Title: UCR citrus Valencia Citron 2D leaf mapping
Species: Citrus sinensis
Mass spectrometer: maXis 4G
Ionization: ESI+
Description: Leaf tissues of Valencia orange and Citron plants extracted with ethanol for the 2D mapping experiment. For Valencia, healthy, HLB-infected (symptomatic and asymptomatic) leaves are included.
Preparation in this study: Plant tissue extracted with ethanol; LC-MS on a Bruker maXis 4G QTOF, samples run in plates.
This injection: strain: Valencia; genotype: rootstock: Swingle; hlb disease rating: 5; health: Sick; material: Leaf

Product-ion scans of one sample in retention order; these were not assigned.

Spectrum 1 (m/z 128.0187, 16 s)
128.0176 100
84.0792 42
118.0394 37
84.0414 36
83.0594 34
103.9856 30
126.0331 25
113.0255 23
99.0059 22
105.0020 20
106.0014 20
81.0419 19
82.0134 18

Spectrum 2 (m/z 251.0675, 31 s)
251.0702 100
234.9491 31
85.0286 23
238.0593 19
145.0487 15
151.0427 12
227.9565 12
170.0518 11
176.9401 10
87.9931 10
220.0063 10
239.0631 10
195.0659 8
147.0647 8
217.1100 8
182.9756 7
201.1271 7
109.0146 7
132.0189 7
187.0555 7
216.9324 7
219.0489 7
174.9860 6
176.9791 6
223.9640 6
190.9188 6
195.1165 5
223.0139 5

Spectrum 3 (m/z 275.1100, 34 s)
275.1114 100
229.0834 18
234.9576 10
230.0862 8
167.1268 5
167.0199 5
247.0671 5
164.0544 4
174.9969 4
228.9815 4
257.9622 4
122.0317 4
245.0352 4
205.0488 4
255.9986 4
112.0470 3
102.9669 3
213.9225 3
268.0439 3
180.0370 3
197.0780 3
188.0443 3
269.9947 3
130.9410 3
238.0615 3
198.9678 3
259.0936 3
169.0066 3
234.9887 3
203.0190 2
84.0795 2
250.9662 2
134.9402 2
145.0293 2
268.9218 2
221.0293 2

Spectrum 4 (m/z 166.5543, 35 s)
164.0521 100
162.0035 30
143.9953 17
84.9581 14
120.9893 11
143.9518 10
144.9646 10
138.0568 10
135.0049 9
139.0557 8
84.9282 7
163.0206 7
135.0664 7
146.0288 6
125.9869 6
155.0438 5
150.0855 5
161.9712 5

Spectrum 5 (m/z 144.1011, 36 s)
144.0995 100
125.9883 16
132.9932 12
137.9748 10
142.0418 8
120.9745 7
84.9589 7
116.9942 7
121.9647 6
141.9635 6
97.0251 6
102.9698 6
119.9422 5

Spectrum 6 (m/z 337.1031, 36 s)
337.1067 100
309.0813 17
140.0147 13
298.0195 11
205.0435 10
119.0509 9
293.0673 9
139.0744 8
281.0160 8
167.0921 8
291.0024 8
291.0716 8
298.8702 8
330.9125 8
193.0828 7
296.0748 7
302.0786 7
167.9747 7
234.9467 7
144.1025 7
244.0469 7
279.0155 7
281.9679 7
127.0345 6
173.0374 6
195.0166 6
290.0530 6
291.9098 6
189.0402 6
235.0658 6
251.0694 6
263.0657 6
301.9917 6
168.9756 6
308.8212 6
218.1239 5

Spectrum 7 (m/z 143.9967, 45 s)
84.9589 100
102.9689 53
137.9771 39
83.0214 35
112.9507 35
121.9625 29
122.0189 24

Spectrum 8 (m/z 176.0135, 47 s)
150.0161 100
158.0013 69
146.0243 57
113.0933 49
132.0029 47
153.0250 43
156.9602 43
111.0054 41
134.0196 39
131.9575 37
132.0447 37
168.9584 31
176.0117 31
120.9564 29
125.0015 27
164.9803 24
140.9616 23
158.9608 17

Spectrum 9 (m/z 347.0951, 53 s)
347.0967 100
303.1073 12
234.9590 11
343.0202 9
345.1173 9
156.0695 8
184.1017 8
230.9273 8
81.0305 7
248.0836 7
332.9622 7
335.0425 7
124.0832 7
289.0995 7
116.9878 7
183.0961 7
305.0751 7
307.8726 7
285.0901 6
262.0979 6
152.0000 6
117.9990 5
165.0740 5
215.0540 5
223.0639 5
261.0800 5
261.1844 5
345.0828 5
345.2367 5
231.9580 5
311.1113 5
335.1847 5
189.0883 5
251.0657 5
260.0739 5
303.0641 5

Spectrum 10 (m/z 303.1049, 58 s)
303.1055 100
301.1298 36
259.0972 27
141.0479 14
229.0477 9
145.0263 8
243.9974 7
244.0892 7
245.0000 7
257.0318 6
264.9644 6
168.0709 6
161.0326 6
256.0616 5
281.0476 5
228.0717 5
229.0773 5
217.0383 5
245.8910 5
247.0153 5
263.0218 5
213.0380 4
223.0446 4
232.9936 4
210.0908 4
250.9442 4
287.9154 4
260.0901 3
213.9789 3
230.0544 3
156.0397 2

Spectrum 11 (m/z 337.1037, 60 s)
337.1017 100
234.9885 16
288.0578 10
127.0470 9
290.0869 9
294.9072 9
165.0000 8
317.0363 8
145.0495 8
159.0363 8
312.9324 8
296.9105 7
232.9077 6
254.0543 6
328.9551 6
185.0362 6
314.9256 6
135.1115 6
151.0346 6
272.8773 6
278.9391 6
289.9854 6
134.9747 6
290.0581 6
156.0301 5
162.9279 5
248.9679 5
155.0374 5
158.9702 5
329.0720 5
229.0944 4
276.0812 4
335.0655 4
219.0187 4
231.9487 4
235.0414 4

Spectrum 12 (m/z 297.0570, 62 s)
297.0569 100
151.0362 29
119.0738 26
239.0149 22
241.9512 21
137.0238 16
219.0307 16
201.0453 15
253.0588 15
250.9323 14
247.0567 14
193.0446 13
244.0140 13
259.1071 13
175.0894 13
287.0857 13
295.0796 13
84.0873 12
216.0949 12
243.0668 12
163.0551 11
159.0283 11
282.9308 11
151.0056 10
262.8951 10
260.0415 10
141.0373 9
276.9857 9
261.1175 8
231.0983 8
271.0816 8
189.0489 7
276.0737 7
151.0977 6

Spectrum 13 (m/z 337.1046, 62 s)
337.1078 100
324.3312 10
263.0588 9
259.0956 9
312.9263 9
120.0711 8
237.0193 8
309.9803 8
265.0184 8
276.9128 8
91.0385 7
174.1361 7
280.0204 7
309.0694 7
165.0217 6
194.1169 6
291.9562 6
294.9078 6
99.0811 6
188.1088 6
276.0684 6
224.0755 6
334.7945 6
151.0344 6
155.0262 6
173.0490 6
267.0521 6
293.0789 6
193.0497 5
225.0061 5
191.0211 5
219.0679 5
261.0316 5
192.9764 5
252.9890 5
295.0659 5

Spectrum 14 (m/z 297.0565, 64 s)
297.0594 100
153.0445 17
234.9179 16
184.9579 16
274.0864 14
224.9912 12
236.9418 12
219.0492 12
277.0671 12
122.0700 11
193.0438 11
197.0564 11
247.0069 11
117.0519 10
135.1181 10
157.9926 10
259.9522 10
263.0040 10
268.9929 10
156.0560 9
257.0288 9
214.9814 9
239.0167 8
258.0299 8
258.8769 8
118.0225 7
201.0414 7
232.1014 7
251.0078 7

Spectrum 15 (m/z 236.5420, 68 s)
105.0321 100
216.0418 28
225.0342 19
151.0258 17
211.0137 17
98.9737 17
158.9913 16
193.0007 15
147.0000 15
177.0052 13
213.0742 12
174.9667 12
106.0331 11
227.0456 11
164.9763 11
215.0060 11
185.0422 10
216.9339 10
148.0353 9
198.9206 9
224.0370 9
150.9904 9
169.0012 9
167.0482 8
179.0099 8
214.0466 8
83.0477 8
164.0651 8
168.9802 8
213.9244 8
224.9926 7
159.9666 7
219.1061 7
190.9857 6
85.0609 6

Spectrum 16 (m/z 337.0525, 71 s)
337.0534 100
105.0203 2
178.1092 2
145.0513 2
319.0382 2
157.0856 1
187.0202 1
223.0653 1
219.0688 1
83.0478 1
229.0865 1
318.0960 1
198.9692 1
270.0842 1
317.3079 1
218.0636 1
335.0795 1
234.0721 1
237.9687 1
260.0659 1
265.0612 1
335.0441 1
93.0643 1
99.0452 1
147.0408 1
210.0133 1
249.0562 1
292.0572 1
87.0071 1
222.0718 1
246.1332 1
121.0626 1
130.0497 1
130.0670 1
179.0693 1
308.9086 1

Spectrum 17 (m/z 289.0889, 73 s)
289.0890 100
243.0474 32
229.0853 21
251.0711 16
156.0740 12
169.0421 12
285.0107 11
134.0309 10
86.0487 10
127.0401 9
212.0426 9
280.0402 9
132.0119 9
212.0677 9
286.9476 9
105.0358 8
187.0428 8
287.0595 8
91.0369 8
272.1099 8
206.0574 7
217.1018 7
107.0436 7
143.0925 7
162.0570 7
175.0312 7
273.0584 7
179.0174 7
193.0055 7
215.0219 7
244.0378 7
287.1505 7
209.0129 6
275.0743 6
169.9736 6
116.0167 5

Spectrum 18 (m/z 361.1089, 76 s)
361.1102 100
151.0393 91
344.1526 43
227.0687 26
176.1034 22
153.0538 18
284.1261 14
345.1489 13
152.0452 12
275.1143 11
359.0485 10
199.0980 10
295.0616 9
317.1250 9
241.0866 8
201.1572 8
273.0788 8
359.1378 8
221.0821 7
151.0112 7
145.0266 7
147.0450 7
177.0563 7
264.0546 7
292.0718 7
358.8871 7
178.0581 6
226.1114 6
279.1416 6
314.0348 6
105.0144 6
122.0168 6
141.0260 6
147.0810 6
205.0560 6
154.0543 6

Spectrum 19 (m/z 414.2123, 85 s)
414.2111 100
121.0637 41
136.0589 40
412.1567 37
127.0367 23
152.1072 20
412.0933 19
174.0795 15
396.2247 12
145.0484 10
160.1213 9
145.0273 8
154.0480 8
175.0556 8
177.0570 8
146.0330 7
135.1148 7
191.0546 7
368.0997 7
150.9745 6
211.0279 6
149.0613 6
403.1630 6
203.0682 6
342.0870 6
181.0650 6
138.0560 5
262.1111 5
330.1232 5
381.0544 5
398.0826 5
411.8824 5
157.0623 5
289.0717 5
389.0290 5
153.0580 5

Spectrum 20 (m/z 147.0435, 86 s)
147.0424 100
119.0436 15
120.0815 14
106.9918 11
130.0827 11
104.9289 9
118.0660 9
74.9510 8
84.9619 8
130.0079 6
90.0384 5
97.9906 5

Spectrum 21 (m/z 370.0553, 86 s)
177.0548 100
327.1524 32
145.0348 18
147.0427 16
368.1444 12
195.1026 10
162.0579 9
249.0620 9
187.0573 9
177.0078 9
363.0716 9
337.0781 8
128.9898 8
191.1461 8
208.0199 8
279.0295 8
148.0253 7
205.1976 7
208.0590 7
303.0624 7
147.1141 7
201.0396 7
127.0311 7
162.0270 7
173.0541 7
237.0407 7
239.1274 7
274.0894 7
168.0766 6
221.0627 6
299.0497 6
98.9724 6
139.0064 6
240.0963 6
255.0470 6
357.0774 6

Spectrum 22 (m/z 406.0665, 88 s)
177.0547 100
145.0287 22
178.0593 12
233.0240 9
117.0310 7
199.0392 6
149.0581 6
287.0470 4
229.1420 3
244.0608 3
193.1207 3
238.1070 2
279.0179 2
175.0967 2
270.0146 2
211.1283 2
228.0950 2
163.0585 2
209.0899 2
141.0179 1
302.9868 1
399.0594 1
332.0871 1
315.8486 1
389.0258 1
247.8467 1
227.0865 1
245.0520 1
264.7731 1
274.1329 1
290.9998 1
343.1405 1
388.1557 1
395.0167 1
144.8684 1
146.0291 1

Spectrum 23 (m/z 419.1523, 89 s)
419.1524 100
227.0915 33
177.0571 26
239.1268 24
257.1355 15
209.0770 12
221.1202 10
151.0389 10
139.0384 9
127.0380 9
210.0920 9
171.0600 8
179.1013 8
228.0949 8
175.1125 7
417.1397 7
93.0690 7
107.0506 7
329.0482 7
203.1104 6
316.1312 6
121.0635 6
153.0515 5
139.0727 5
148.0505 5
240.1302 5
149.0583 5
195.0725 5
237.0315 4
373.1599 4
157.0582 4
208.1000 4
257.0317 4
253.1129 4
383.1745 4
389.1177 4

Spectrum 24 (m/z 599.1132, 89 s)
177.0539 100
337.1035 26
145.0271 22
493.1500 12
133.0976 12
441.1760 11
492.1414 10
597.1475 9
185.0187 9
227.2027 9
248.9857 9
596.1564 9
202.9978 9
214.0240 9
466.6744 8
537.1384 8
178.0425 8
329.0555 8
136.1137 7
177.0204 7
596.2280 7
180.0488 7
287.0520 7
149.0535 7
215.0300 7
163.0047 7
253.0024 7
103.0283 7
117.0539 7
134.0389 7
269.0176 7
437.1812 7
122.0369 6
365.9460 6
293.0530 6
354.0971 6

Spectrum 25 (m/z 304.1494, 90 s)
259.0964 100
229.0504 44
97.0648 33
130.1582 32
285.0460 32
154.0412 31
149.1073 30
254.9973 30
173.9905 28
250.0554 27
271.1519 27
174.9685 26
280.9759 26
271.2771 25
162.0576 24
222.0489 24
208.0662 23
173.1202 22
264.0504 21
204.0656 20
284.1835 20
99.1138 20
100.0387 20
105.0344 20
296.0636 20
220.0921 19
243.1009 19
286.0294 19
130.0631 18
139.0728 18
151.0928 18
168.1230 18
245.0811 18
273.0488 18
278.0580 18
142.0406 17

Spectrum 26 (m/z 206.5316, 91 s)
105.0322 100
177.0078 21
195.0221 20
149.0647 17
119.0870 16
158.9949 16
95.0428 11
145.0515 10
188.9705 10
152.9642 9
159.1154 9
164.1213 9
118.0708 8
150.9931 8
93.0680 7
131.0827 7
167.0682 6
182.9837 6
98.9765 6

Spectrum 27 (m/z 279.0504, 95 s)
105.0328 100
279.0478 21
177.0051 17
214.1192 16
177.0504 15
191.0434 14
106.0454 13
216.9640 13
250.0008 13
163.0313 12
229.0858 11
163.1342 11
81.0683 10
145.0266 10
172.9207 10
209.0828 10
218.9351 9
222.1010 9
173.0533 9
208.0749 9
182.0805 8
221.1378 8
223.0038 8
271.1030 8
104.0105 8
202.9846 8
230.0926 8
161.1170 7
193.1395 7
220.1250 7
221.1117 7
119.0684 7
193.0494 6
260.1073 6
257.0678 4

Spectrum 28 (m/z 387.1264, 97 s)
177.0558 100
105.0309 43
145.0546 40
137.0597 31
145.0269 30
223.1345 27
385.1510 25
138.0845 23
159.0292 22
206.1229 21
207.1382 21
121.0981 20
349.0061 19
84.0800 19
187.0799 19
133.0994 18
385.1802 18
88.9579 18
179.1436 17
237.0809 17
194.0737 17
249.0069 17
140.0377 16
223.0538 16
273.1117 16
297.1175 16
368.0876 16
248.0738 15
249.0525 15
224.1345 15
227.0870 15
335.0768 15
151.0740 14
154.0503 14
233.1501 14
353.1000 14

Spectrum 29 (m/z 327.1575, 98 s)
327.1571 100
271.0938 21
239.0694 16
227.0718 15
213.0561 14
259.0942 14
183.0780 11
211.0741 10
255.0764 9
84.0815 9
225.0357 9
235.0505 9
267.1053 9
322.1742 9
163.0643 8
166.0837 8
173.0935 8
239.0905 8
215.0811 8
222.9904 8
232.0620 8
184.0574 7
283.2689 7
175.0738 7
231.0625 7
303.2901 7
153.0676 7
253.0437 7
297.0755 7
108.0676 7
137.0583 7
190.0533 7
273.9209 7
281.0117 7
145.0510 6
214.0569 6

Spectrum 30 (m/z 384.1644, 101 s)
222.1120 100
177.0532 89
145.0283 30
178.0586 12
149.0612 10
117.0331 7
223.1181 7
222.0724 4
313.1317 3
263.1138 3
245.1032 2
219.0654 2
166.0800 2
119.0704 2
200.0205 2
366.1250 2
134.0720 2
259.1001 2
308.1139 2
233.0817 2
262.0888 2
245.0901 2
169.1251 2
139.0376 2
226.0569 2
260.0728 2
91.0397 2
175.0434 2
323.1305 2
369.1510 2
382.2183 2
109.0278 2
183.0766 2
178.0899 2
206.1137 2
222.0068 2
